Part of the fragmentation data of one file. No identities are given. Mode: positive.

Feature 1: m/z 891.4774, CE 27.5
85.895 : 34; 168.938 : 39; 185.978 : 41; 191.978 : 41; 289.095 : 48; 303.865 : 46; 330.175 : 100; 670.082 : 50; 754.771 : 50; 805.583 : 51

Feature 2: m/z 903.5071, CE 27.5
67.055 : 14; 69.034 : 14; 81.070 : 10; 85.029 : 18; 91.039 : 13; 97.029 : 19; 107.865 : 7; 141.145 : 8; 192.071 : 8; 197.888 : 10; 230.815 : 8; 277.825 : 10; 297.992 : 8; 301.094 : 8; 322.786 : 9; 327.078 : 9; 464.236 : 10; 491.263 : 12; 653.317 : 15; 763.325 : 11; 903.505 : 100

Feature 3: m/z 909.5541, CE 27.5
67.055 : 11; 85.029 : 9; 97.029 : 19; 195.840 : 9; 610.044 : 10; 681.201 : 11; 766.763 : 10; 812.234 : 11; 909.553 : 100

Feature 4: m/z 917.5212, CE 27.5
142.095 : 22; 264.227 : 27; 309.988 : 31; 437.510 : 30; 547.734 : 33; 562.305 : 33; 641.194 : 32; 917.513 : 100

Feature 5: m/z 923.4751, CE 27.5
437.193 : 100; 509.272 : 68

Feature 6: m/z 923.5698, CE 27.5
69.034 : 10; 74.076 : 8; 85.029 : 11; 95.086 : 8; 97.029 : 11; 180.958 : 9; 195.197 : 10; 241.846 : 10; 405.135 : 13; 456.498 : 10; 491.381 : 10; 593.928 : 10; 610.307 : 10; 756.165 : 11; 863.244 : 13; 923.567 : 100

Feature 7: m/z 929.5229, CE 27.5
69.034 : 7; 73.029 : 7; 79.055 : 8; 81.070 : 11; 85.029 : 18; 89.107 : 6; 91.039 : 9; 91.055 : 7; 97.029 : 11; 244.173 : 8; 308.160 : 7; 355.285 : 8; 653.304 : 11; 756.219 : 11; 905.019 : 9; 929.526 : 100

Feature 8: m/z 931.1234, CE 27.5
70.066 : 17; 81.044 : 6; 97.112 : 6; 137.080 : 9; 172.119 : 7; 186.961 : 8; 271.060 : 35; 309.011 : 10; 345.028 : 64; 350.033 : 39; 363.039 : 17; 368.044 : 100; 386.056 : 9; 391.060 : 93; 579.056 : 46; 597.066 : 18; 620.084 : 43; 662.097 : 13; 726.180 : 10

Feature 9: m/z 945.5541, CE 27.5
81.070 : 16; 165.808 : 17; 177.229 : 16; 246.075 : 18; 310.008 : 18; 616.402 : 17; 693.160 : 21; 945.553 : 100

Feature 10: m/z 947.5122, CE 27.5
85.118 : 1; 216.824 : 1; 358.766 : 1; 853.105 : 2; 869.342 : 2; 947.511 : 100

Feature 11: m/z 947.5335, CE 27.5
67.055 : 5; 69.034 : 8; 79.055 : 5; 81.071 : 6; 85.029 : 13; 91.040 : 8; 91.055 : 5; 93.070 : 8; 97.029 : 11; 121.102 : 5; 134.956 : 4; 250.169 : 5; 405.138 : 10; 464.899 : 7; 491.265 : 10; 533.305 : 6; 653.317 : 13; 947.532 : 100

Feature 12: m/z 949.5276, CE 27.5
127.041 : 5; 184.056 : 6; 238.165 : 7; 276.264 : 7; 326.756 : 7; 348.017 : 8; 519.853 : 8; 949.524 : 100

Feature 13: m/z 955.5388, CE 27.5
67.055 : 8; 69.034 : 14; 81.034 : 6; 81.071 : 8; 85.029 : 14; 91.055 : 11; 93.086 : 5; 97.029 : 11; 100.866 : 5; 427.005 : 8; 653.309 : 9; 705.346 : 8; 879.319 : 7; 955.541 : 100

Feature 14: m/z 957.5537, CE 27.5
85.029 : 11; 91.039 : 9; 97.029 : 14; 528.476 : 10; 880.757 : 10; 957.552 : 100

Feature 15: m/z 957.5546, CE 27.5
67.055 : 13; 69.034 : 12; 91.055 : 12; 97.029 : 12; 105.071 : 15; 674.629 : 17; 957.556 : 100

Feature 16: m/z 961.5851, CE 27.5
73.029 : 15; 85.029 : 13; 91.040 : 13; 97.029 : 16; 116.138 : 11; 125.086 : 11; 198.771 : 14; 471.770 : 13; 912.907 : 14; 961.583 : 100

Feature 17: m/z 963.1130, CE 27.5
87.110 : 6; 146.076 : 6; 162.912 : 6; 233.064 : 7; 287.055 : 22; 325.001 : 12; 343.013 : 16; 361.023 : 64; 366.028 : 33; 379.035 : 18; 384.040 : 86; 407.054 : 100; 500.725 : 8; 611.044 : 13; 625.691 : 8; 652.070 : 23; 787.497 : 8; 828.096 : 20; 909.557 : 8

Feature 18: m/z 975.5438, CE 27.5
136.870 : 18; 148.974 : 16; 588.270 : 19; 592.583 : 17; 631.175 : 18; 755.161 : 21; 975.543 : 100

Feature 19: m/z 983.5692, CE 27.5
69.034 : 8; 74.912 : 5; 75.936 : 5; 79.055 : 6; 81.070 : 7; 85.029 : 10; 91.054 : 7; 97.029 : 7; 107.086 : 6; 110.058 : 6; 217.992 : 6; 274.849 : 7; 589.720 : 7; 696.008 : 7; 983.566 : 100

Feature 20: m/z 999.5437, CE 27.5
236.188 : 11; 387.088 : 13; 391.437 : 11; 713.501 : 12; 877.376 : 14; 999.547 : 100

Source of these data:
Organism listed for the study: Marchantia polymorpha
Mass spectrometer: Q Exactive
Title: Reference metabolome of Marchantia polymorpha, several tissues, redundant spectra removed
